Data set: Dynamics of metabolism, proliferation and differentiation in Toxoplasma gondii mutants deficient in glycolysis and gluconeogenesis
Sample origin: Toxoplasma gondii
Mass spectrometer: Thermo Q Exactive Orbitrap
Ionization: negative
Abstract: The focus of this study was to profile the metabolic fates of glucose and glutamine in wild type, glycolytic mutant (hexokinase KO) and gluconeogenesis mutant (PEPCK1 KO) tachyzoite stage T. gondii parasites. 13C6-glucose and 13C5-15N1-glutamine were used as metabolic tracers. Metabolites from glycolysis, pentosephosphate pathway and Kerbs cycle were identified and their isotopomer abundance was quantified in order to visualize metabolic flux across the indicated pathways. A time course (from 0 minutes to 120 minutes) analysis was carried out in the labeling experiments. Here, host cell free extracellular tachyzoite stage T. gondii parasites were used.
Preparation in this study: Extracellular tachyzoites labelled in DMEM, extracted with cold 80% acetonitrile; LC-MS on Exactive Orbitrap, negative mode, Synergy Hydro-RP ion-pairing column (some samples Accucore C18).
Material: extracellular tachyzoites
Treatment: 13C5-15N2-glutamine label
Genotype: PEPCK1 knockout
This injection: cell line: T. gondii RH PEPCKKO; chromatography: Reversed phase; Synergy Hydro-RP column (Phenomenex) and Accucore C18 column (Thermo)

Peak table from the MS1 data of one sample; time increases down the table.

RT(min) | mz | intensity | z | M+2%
17.05 | 195.066 | 1.2e5 | - | -
17.05 | 163.039 | 1.2e5 | - | -
17.05 | 125.096 | 1.2e5 | - | -
17.05 | 241.144 | 1.1e5 | - | -
17.05 | 187.060 | 1.1e5 | - | -
17.05 | 158.081 | 1.0e5 | - | -
17.05 | 199.133 | 1.0e5 | - | -
17.05 | 170.089 | 1.0e5 | - | -
17.05 | 229.144 | 9.9e4 | - | -
17.05 | 111.044 | 9.5e4 | - | -
17.05 | 144.065 | 8.9e4 | - | -
17.05 | 239.092 | 8.2e4 | - | -
17.05 | 160.068 | 7.1e4 | - | -
17.05 | 193.050 | 6.9e4 | - | -
17.05 | 212.056 | 6.8e4 | - | -
17.05 | 209.081 | 6.6e4 | - | -
17.05 | 121.028 | 3.3e5 | - | -
17.05 | 169.050 | 3.1e5 | - | -
17.05 | 159.101 | 2.7e5 | - | -
17.05 | 197.081 | 2.2e5 | - | -
17.05 | 138.018 | 2.0e5 | - | -
17.05 | 123.007 | 1.8e5 | - | -
17.05 | 167.070 | 1.7e5 | - | -
17.05 | 167.034 | 1.5e5 | - | -
17.05 | 153.018 | 1.1e5 | - | -
17.05 | 225.149 | 9.0e4 | - | -
17.05 | 423.295 | 8.4e4 | - | -
17.05 | 382.268 | 8.2e4 | - | -
17.05 | 288.858 | 6.4e4 | - | -
17.05 | 197.045 | 6.3e4 | - | -
17.05 | 215.165 | 6.1e4 | - | -
17.06 | 153.055 | 1.6e5 | - | -
17.06 | 207.051 | 1.3e5 | - | -
17.06 | 101.023 | 1.2e5 | - | -
17.06 | 191.034 | 9.0e4 | - | -
17.06 | 164.034 | 7.2e4 | - | -
17.06 | 610.432 | 6.8e4 | - | -
17.06 | 285.207 | 6.7e4 | - | -
17.06 | 213.149 | 6.3e4 | - | -
17.06 | 157.086 | 3.2e5 | - | -
17.06 | 112.998 | 8.9e4 | - | -
17.06 | 193.086 | 8.4e4 | - | -
17.06 | 173.045 | 6.9e4 | - | -
17.06 | 153.091 | 6.2e4 | - | -
17.07 | 771.495 | 3.5e5 | - | -
17.07 | 629.384 | 2.1e5 | 1 | -
17.07 | 228.902 | 1.6e5 | - | -
17.07 | 571.289 | 1.1e5 | - | -
17.07 | 864.498 | 6.8e4 | - | -
17.07 | 255.233 | 6.7e4 | - | -
17.07 | 129.974 | 2.7e5 | - | -
17.07 | 804.576 | 2.3e5 | - | -
17.07 | 658.438 | 1.0e5 | - | -
17.07 | 690.604 | 9.3e4 | - | -
17.07 | 831.660 | 8.9e4 | - | -
17.07 | 227.092 | 8.0e4 | - | -
17.07 | 907.475 | 7.1e4 | - | -
17.07 | 197.962 | 6.8e4 | - | -
17.08 | 240.928 | 2.4e5 | - | -
17.08 | 253.144 | 7.1e4 | - | -
17.08 | 277.942 | 1.0e5 | - | -
17.08 | 636.827 | 1.0e5 | - | -
17.09 | 265.950 | 7.3e4 | - | -
17.09 | 303.145 | 7.0e4 | - | -
17.09 | 296.890 | 2.4e5 | - | -
17.09 | 646.857 | 1.9e5 | - | -
17.09 | 364.877 | 1.8e5 | - | -
17.09 | 512.878 | 1.6e5 | - | -
17.09 | 432.865 | 1.5e5 | - | -
17.09 | 505.102 | 1.4e5 | - | -
17.09 | 345.930 | 1.4e5 | - | -
17.09 | 157.011 | 1.4e5 | - | -
17.09 | 381.152 | 1.1e5 | - | -
17.09 | 333.938 | 9.7e4 | - | -
17.09 | 648.854 | 8.1e4 | - | -
17.09 | 108.005 | 7.6e4 | - | -
17.09 | 584.122 | 7.1e4 | - | -
17.09 | 587.106 | 6.4e4 | - | -
17.09 | 318.952 | 6.1e4 | - | -
17.09 | 355.959 | 3.2e5 | - | -
17.09 | 502.850 | 1.1e5 | - | -
17.09 | 570.838 | 8.8e4 | - | -
17.09 | 549.893 | 8.4e4 | - | -
17.09 | 366.144 | 7.7e4 | - | -
17.09 | 617.880 | 7.2e4 | - | -
17.09 | 179.879 | 6.4e4 | - | -
17.10 | 298.887 | 1.7e5 | - | -
17.10 | 211.133 | 1.4e5 | - | -
17.10 | 151.039 | 1.4e5 | - | -
17.10 | 219.983 | 1.3e5 | - | -
17.10 | 641.077 | 7.1e4 | - | -
17.10 | 153.091 | 6.8e4 | - | -
17.10 | 128.042 | 6.5e4 | - | -
17.10 | 638.825 | 6.4e4 | - | -
17.10 | 447.256 | 3.4e5 | - | -
17.10 | 247.118 | 2.1e5 | - | -
17.10 | 172.069 | 2.1e5 | - | -
17.10 | 444.891 | 2.0e5 | - | -
17.10 | 188.100 | 2.0e5 | - | -
17.10 | 233.103 | 1.8e5 | - | -
17.10 | 211.097 | 1.6e5 | - | -
17.10 | 215.075 | 1.4e5 | - | -
17.10 | 651.106 | 1.4e5 | - | -
17.10 | 366.874 | 1.3e5 | - | -
17.10 | 122.023 | 1.2e5 | - | -
17.10 | 501.116 | 1.1e5 | - | -
17.10 | 385.939 | 1.1e5 | - | -
17.10 | 458.868 | 1.0e5 | - | -
17.10 | 220.965 | 1.0e5 | - | -
17.10 | 733.280 | 8.5e4 | - | -
17.10 | 704.815 | 8.0e4 | - | -
17.10 | 439.112 | 7.6e4 | - | -
17.10 | 189.076 | 7.4e4 | - | -
17.10 | 341.233 | 7.2e4 | - | -
17.10 | 401.925 | 7.2e4 | - | -
17.10 | 315.254 | 7.0e4 | - | -
17.10 | 205.071 | 6.3e4 | - | -
17.10 | 309.207 | 6.1e4 | - | -
17.11 | 529.147 | 2.1e5 | - | -
17.11 | 433.128 | 2.0e5 | - | -
17.11 | 559.921 | 1.3e5 | - | -
17.11 | 225.113 | 1.2e5 | - | -
17.11 | 573.090 | 9.6e4 | - | -
17.11 | 201.149 | 9.0e4 | - | -
17.11 | 569.103 | 6.8e4 | - | -
17.11 | 394.175 | 1.8e5 | - | -
17.11 | 227.128 | 1.3e5 | - | -
17.11 | 521.914 | 8.2e4 | - | -
17.11 | 589.901 | 7.5e4 | - | -
17.11 | 275.114 | 6.7e4 | - | -
17.11 | 386.940 | 6.0e4 | - | -
17.12 | 104.953 | 2.6e5 | - | -
17.12 | 197.117 | 2.5e5 | - | -
17.12 | 231.087 | 2.0e5 | - | -
17.12 | 139.075 | 1.4e5 | - | -
17.12 | 230.899 | 1.0e5 | - | -
17.12 | 121.912 | 8.6e4 | - | -
17.12 | 462.163 | 7.8e4 | - | -
17.12 | 166.925 | 6.9e4 | - | -
17.12 | 317.951 | 1.5e5 | - | -
17.12 | 719.093 | 1.1e5 | - | -
17.12 | 594.843 | 9.1e4 | - | -
17.13 | 491.934 | 2.2e5 | - | -
17.13 | 413.917 | 1.3e5 | - | -
17.13 | 431.193 | 6.3e4 | - | -
17.13 | 151.995 | 2.6e5 | - | -
17.13 | 423.946 | 2.5e5 | - | -
17.13 | 604.872 | 1.2e5 | - | -
17.13 | 434.862 | 1.1e5 | - | -
17.13 | 627.909 | 8.3e4 | - | -
17.13 | 693.532 | 6.2e4 | - | -
17.13 | 287.971 | 2.9e5 | - | -
17.13 | 656.886 | 2.8e5 | - | -
17.13 | 113.988 | 2.4e5 | - | -
17.13 | 583.119 | 2.2e5 | - | -
17.13 | 400.909 | 2.2e5 | - | -
17.13 | 332.922 | 2.1e5 | - | -
17.13 | 376.903 | 2.0e5 | - | -
17.13 | 665.292 | 1.8e5 | - | -
17.13 | 500.853 | 1.5e5 | - | -
17.13 | 536.884 | 1.5e5 | - | -
17.13 | 580.866 | 1.5e5 | - | -
17.13 | 264.934 | 1.3e5 | - | -
17.13 | 568.840 | 1.3e5 | - | -
17.13 | 526.855 | 1.2e5 | - | -
17.13 | 234.158 | 1.1e5 | - | -
17.13 | 481.905 | 1.0e5 | - | -
17.13 | 322.893 | 9.5e4 | - | -
17.13 | 672.859 | 8.9e4 | - | -
17.13 | 782.831 | 8.0e4 | - | -
17.13 | 138.012 | 7.4e4 | - | -
17.13 | 469.913 | 6.9e4 | - | -
17.13 | 662.831 | 6.2e4 | - | -
17.14 | 468.897 | 1.8e5 | - | -
17.14 | 714.844 | 1.4e5 | - | -
17.14 | 724.873 | 1.3e5 | - | -
17.14 | 792.860 | 7.1e4 | - | -
17.14 | 623.320 | 1.6e5 | - | -
17.14 | 172.940 | 1.2e5 | - | -
17.14 | 374.328 | 8.0e4 | - | -
17.15 | 170.943 | 3.5e5 | - | -
17.15 | 181.975 | 7.6e4 | - | -
17.15 | 166.050 | 6.8e4 | - | -
17.16 | 847.195 | 1.4e5 | - | -
17.17 | 171.026 | 3.3e5 | - | -
17.17 | 701.192 | 1.8e5 | - | -
17.17 | 390.881 | 9.1e4 | - | -
17.17 | 779.207 | 2.5e5 | - | -
17.17 | 665.215 | 2.0e5 | 1 | -
17.17 | 128.958 | 1.2e5 | - | -
17.17 | 114.989 | 9.5e4 | - | -
17.17 | 152.034 | 6.3e4 | - | -
17.18 | 523.287 | 1.1e5 | - | -
17.18 | 378.276 | 1.0e5 | - | -
17.18 | 769.178 | 9.7e4 | - | -
17.18 | 284.114 | 8.0e4 | - | -
17.18 | 703.189 | 7.5e4 | - | -
17.18 | 811.531 | 6.4e4 | - | -
17.18 | 367.906 | 8.6e4 | - | -
17.20 | 377.273 | 3.3e5 | - | -
